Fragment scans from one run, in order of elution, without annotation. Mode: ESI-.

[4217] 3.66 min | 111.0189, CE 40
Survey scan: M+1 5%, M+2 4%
[111.0187: 100, 74.9921: 13]

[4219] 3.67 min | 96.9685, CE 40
[78.9580: 100, 79.9560: 9]

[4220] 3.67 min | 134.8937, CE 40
[134.8940: 100, 92.0242: 36, 65.0127: 4, 76.9755: 3]

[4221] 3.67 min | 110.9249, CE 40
[110.9242: 100, 101.5133: 21, 82.2338: 19]

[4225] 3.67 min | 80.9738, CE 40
[51.0625: 100, 50.9313: 99, 51.9686: 91]

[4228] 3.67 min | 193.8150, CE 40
[160.8413: 100, 158.8459: 10, 193.8154: 5, 61.9872: 1]

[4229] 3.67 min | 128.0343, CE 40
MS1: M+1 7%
[128.0346: 100, 61.7280: 12, 117.0620: 11]

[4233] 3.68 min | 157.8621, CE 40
[130.9826: 100, 102.9875: 32, 86.9927: 20, 114.9877: 19, 61.9873: 16, 70.9978: 11, 157.8626: 10, 131.9842: 7, 125.8718: 7, 127.8690: 3, 103.9887: 2, 122.8926: 2, 115.9889: 2, 100.9324: 2, 115.9203: 2, 87.9937: 2, 141.8674: 1, 71.9988: 1]

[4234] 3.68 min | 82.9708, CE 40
[80.1442: 100]

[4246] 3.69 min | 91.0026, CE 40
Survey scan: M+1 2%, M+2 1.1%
[90.9326: 100, 91.0273: 81, 90.7814: 73]

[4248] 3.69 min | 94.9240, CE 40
[78.9580: 100, 94.9242: 27, 79.9563: 11]

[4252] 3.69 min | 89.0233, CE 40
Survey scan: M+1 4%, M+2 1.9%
[89.0233: 100, 71.0127: 2, 87.0076: 2]

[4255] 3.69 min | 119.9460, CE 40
[61.9874: 100, 92.9587: 51, 80.1380: 9]

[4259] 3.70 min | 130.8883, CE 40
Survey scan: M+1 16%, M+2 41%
[130.8884: 100, 102.9873: 13, 115.9206: 3]

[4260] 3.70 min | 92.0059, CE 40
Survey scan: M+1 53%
[65.0436: 100, 90.0880: 94, 86.8727: 79, 71.8834: 79]

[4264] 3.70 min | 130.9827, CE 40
[102.9876: 100, 115.9200: 49]

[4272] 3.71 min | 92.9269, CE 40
[92.9269: 100, 65.7099: 8, 50.4870: 7]

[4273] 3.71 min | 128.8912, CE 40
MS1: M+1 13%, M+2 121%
[128.8914: 100, 102.9880: 8, 88.0392: 4, 87.9977: 3]

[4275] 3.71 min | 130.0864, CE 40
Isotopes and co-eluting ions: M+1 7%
[130.0863: 100, 102.9876: 34, 88.0388: 6]

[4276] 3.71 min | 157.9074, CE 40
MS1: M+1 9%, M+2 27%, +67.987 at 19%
[130.9827: 100, 102.9876: 34, 114.9877: 19, 86.9928: 19, 61.9873: 15, 157.9071: 13, 70.9978: 11, 125.8722: 6, 131.9836: 6, 127.8696: 2, 103.9883: 2, 115.9188: 1, 141.8672: 1, 115.9889: 1, 122.8939: 1, 87.9937: 1]

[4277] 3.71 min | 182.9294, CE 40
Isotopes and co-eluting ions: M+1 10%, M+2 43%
[61.9873: 100, 182.9292: 47, 146.9703: 13, 135.9168: 3]

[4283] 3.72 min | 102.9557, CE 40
[84.3273: 100, 66.5038: 100]

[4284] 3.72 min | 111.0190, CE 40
[111.0191: 100, 80.0606: 15]

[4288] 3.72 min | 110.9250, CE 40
[111.0185: 100, 110.9248: 71]

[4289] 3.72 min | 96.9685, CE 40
[78.9580: 100, 79.9559: 12]

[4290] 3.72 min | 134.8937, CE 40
[134.8940: 100, 92.0243: 39, 99.9249: 5, 116.8719: 2]

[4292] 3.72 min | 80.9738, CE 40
[80.9156: 100]

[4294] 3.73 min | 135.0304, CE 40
[135.0297: 100, 92.0242: 80, 99.9256: 12, 98.8679: 6]

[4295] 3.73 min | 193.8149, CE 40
[160.8413: 100, 158.8456: 9, 193.8151: 4, 61.9874: 1]

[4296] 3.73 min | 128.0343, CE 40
[128.0344: 100, 73.9296: 13, 56.9074: 13, 104.8556: 13]

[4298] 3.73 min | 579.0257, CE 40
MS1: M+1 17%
[78.9578: 100, 158.9246: 91, 402.9897: 81, 579.0278: 58, 111.0192: 42, 254.9881: 32, 96.9688: 25, 323.0318: 21, 384.9879: 15]

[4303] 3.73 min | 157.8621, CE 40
[130.9827: 100, 102.9877: 32, 114.9876: 20, 86.9927: 20, 61.9872: 18, 70.9978: 11, 157.8624: 10, 131.9841: 7, 125.8727: 6, 127.8699: 2, 122.8931: 2, 103.9886: 2, 115.9195: 2, 100.9327: 2, 141.8667: 1, 87.9945: 1, 115.9883: 1]

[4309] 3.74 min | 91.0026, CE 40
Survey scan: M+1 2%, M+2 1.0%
[71.6387: 100, 51.1738: 88, 55.5718: 82, 86.7770: 76]

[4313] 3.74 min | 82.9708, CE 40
[80.1420: 100, 78.9168: 82, 53.1770: 76, 55.4866: 72, 51.9136: 72, 50.7399: 71, 53.2755: 68, 55.7687: 68, 52.8556: 67, 61.2496: 67, 67.8322: 67, 59.4138: 66, 75.2604: 64, 50.7591: 63, 69.1712: 63, 51.1748: 61, 69.9431: 58]

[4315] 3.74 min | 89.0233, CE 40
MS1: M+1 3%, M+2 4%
[89.0233: 100, 71.0128: 4, 87.0079: 2]

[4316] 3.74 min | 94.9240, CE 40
[78.9579: 100, 94.9233: 31, 79.9567: 9, 84.1495: 4]

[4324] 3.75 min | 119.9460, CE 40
[61.9871: 100, 92.9592: 62, 110.9554: 9, 94.0291: 9]

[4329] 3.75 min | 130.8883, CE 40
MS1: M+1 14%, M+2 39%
[130.8882: 100, 102.9880: 14, 115.9197: 4]

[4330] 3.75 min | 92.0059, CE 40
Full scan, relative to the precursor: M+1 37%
[80.0609: 100, 57.9399: 87, 74.0603: 83, 85.9862: 83, 80.0953: 81, 87.9053: 75, 57.9957: 68]

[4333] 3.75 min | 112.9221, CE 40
[112.9224: 100, 102.9883: 32, 80.0706: 28]

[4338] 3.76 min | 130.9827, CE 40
[102.9877: 100, 115.9197: 32, 61.7150: 24, 105.5089: 23, 113.5189: 23]

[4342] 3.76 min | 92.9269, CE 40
[92.9269: 100, 91.4944: 8]

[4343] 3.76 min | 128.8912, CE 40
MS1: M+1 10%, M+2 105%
[128.8912: 100, 102.9874: 8, 88.0393: 4, 125.9868: 3, 61.9874: 3]

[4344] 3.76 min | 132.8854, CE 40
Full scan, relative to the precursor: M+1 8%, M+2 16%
[132.8858: 100, 92.0243: 47, 99.9255: 6]

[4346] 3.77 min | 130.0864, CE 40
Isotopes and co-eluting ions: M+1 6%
[130.0862: 100, 102.9880: 28]

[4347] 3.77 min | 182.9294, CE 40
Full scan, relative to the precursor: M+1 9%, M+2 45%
[61.9873: 100, 182.9290: 45, 146.9691: 7]

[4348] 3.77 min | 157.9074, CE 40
[130.9827: 100, 102.9876: 34, 86.9927: 20, 114.9877: 20, 61.9872: 17, 157.9071: 15, 70.9977: 12, 125.8724: 7, 131.9841: 6, 127.8690: 3, 103.9883: 2, 141.8682: 2, 115.9197: 2, 122.8930: 1, 87.9938: 1, 100.9329: 1]

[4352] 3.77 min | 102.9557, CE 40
[74.9926: 100, 92.9586: 90]

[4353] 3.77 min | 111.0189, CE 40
[111.0189: 100, 91.2169: 11]

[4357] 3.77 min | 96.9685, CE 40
[78.9579: 100, 79.9561: 9]

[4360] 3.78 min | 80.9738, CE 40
[80.9157: 100]

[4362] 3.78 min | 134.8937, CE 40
[134.8931: 100, 92.0244: 41, 99.9248: 4, 50.8961: 3]

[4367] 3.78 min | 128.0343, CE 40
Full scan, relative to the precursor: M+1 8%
[128.0339: 100, 85.0285: 13, 88.0379: 12]

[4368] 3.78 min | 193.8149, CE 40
[160.8413: 100, 158.8459: 9, 193.8151: 4, 160.8904: 2, 61.9873: 1]

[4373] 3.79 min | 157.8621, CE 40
[130.9827: 100, 102.9876: 32, 86.9927: 21, 114.9876: 19, 61.9873: 18, 70.9977: 10, 157.8626: 9, 125.8724: 7, 131.9833: 6, 127.8696: 2, 122.8925: 2, 141.8675: 2, 103.9886: 2, 131.0182: 2, 115.9199: 1, 100.9321: 1, 130.9458: 1, 130.9583: 1]

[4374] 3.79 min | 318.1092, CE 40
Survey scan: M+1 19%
[203.0815: 100, 300.0995: 99, 116.0488: 52, 113.0341: 45, 142.0643: 30, 127.0500: 28, 110.0218: 18, 303.0993: 14, 217.1490: 14]

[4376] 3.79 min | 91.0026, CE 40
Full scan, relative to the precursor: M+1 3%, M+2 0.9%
[90.9328: 100]

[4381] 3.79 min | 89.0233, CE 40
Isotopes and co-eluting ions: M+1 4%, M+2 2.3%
[89.0233: 100, 71.0125: 3, 87.0078: 2]

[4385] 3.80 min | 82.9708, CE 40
[64.1135: 100]

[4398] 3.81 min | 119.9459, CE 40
[61.9872: 100, 92.9588: 63, 94.0292: 16]

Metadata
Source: Homo sapiens
MS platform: Thermo Q Exactive HF-X Orbitrap
Study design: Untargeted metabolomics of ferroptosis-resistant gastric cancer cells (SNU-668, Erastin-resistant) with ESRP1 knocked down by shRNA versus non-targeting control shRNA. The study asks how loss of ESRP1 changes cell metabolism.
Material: gastric cancer cells
Strain: SNU-668 Erastin-resistant
Genotype: non-targeting control shRNA
Method: negative ion mode
Run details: chromatography: Reversed phase; ACQUITY UPLC HSS T3 (100 x 2.1 mm, 1.8 µm)
Data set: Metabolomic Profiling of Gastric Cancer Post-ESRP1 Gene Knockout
